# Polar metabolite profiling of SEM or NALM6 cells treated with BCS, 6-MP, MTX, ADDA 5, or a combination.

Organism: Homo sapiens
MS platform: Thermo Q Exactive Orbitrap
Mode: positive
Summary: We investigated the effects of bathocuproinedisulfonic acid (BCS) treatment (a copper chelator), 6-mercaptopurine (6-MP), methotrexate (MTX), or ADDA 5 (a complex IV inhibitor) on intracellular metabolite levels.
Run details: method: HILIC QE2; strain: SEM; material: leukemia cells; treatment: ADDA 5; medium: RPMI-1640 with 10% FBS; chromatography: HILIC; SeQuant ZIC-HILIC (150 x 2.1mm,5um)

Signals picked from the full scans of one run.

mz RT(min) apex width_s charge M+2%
674.836 18.78 6.8e5 19 - -
848.718 18.78 6.6e5 25 - -
937.774 18.78 6.4e5 22 - -
526.831 18.78 5.7e5 19 - -
784.734 18.78 4.8e5 16 - -
804.726 18.78 4.8e5 20 - -
731.753 18.78 4.2e5 25 - -
169.980 18.78 4.2e5 32 - -
635.320 18.78 4.0e5 19 - -
73.196 18.78 3.8e5 17 - -
885.793 18.78 3.7e5 22 - -
422.884 18.78 3.5e5 25 - -
358.917 18.78 3.2e5 29 - -
926.783 18.78 2.8e5 23 - -
75.200 18.78 2.7e5 19 - -
467.343 18.78 2.7e5 10 - -
907.276 18.78 2.6e5 19 - -
834.784 18.78 2.6e5 10 - -
606.293 18.78 2.2e5 13 - -
85.219 18.78 1.9e5 30 - -
79.647 18.78 1.4e5 19 - -
687.800 18.81 1.0e6 22 - -
594.802 18.81 9.0e5 23 - -
603.819 18.81 9.0e5 23 - -
413.859 18.81 8.4e5 22 - -
778.827 18.81 8.1e5 19 - -
593.805 18.81 7.9e5 19 - -
917.765 18.81 7.1e5 22 - -
84.963 18.81 7.1e5 20 - -
332.868 18.81 5.7e5 35 - -
888.739 18.81 5.4e5 14 1 -
274.934 18.81 4.9e5 32 - -
447.347 18.81 4.4e5 23 - -
572.850 18.81 3.5e5 28 - -
717.830 18.81 3.5e5 23 - -
721.775 18.81 3.4e5 25 - -
655.329 18.81 3.4e5 23 - -
862.808 18.81 3.2e5 19 - -
250.948 18.81 3.2e5 29 - -
70.754 18.81 3.0e5 20 - -
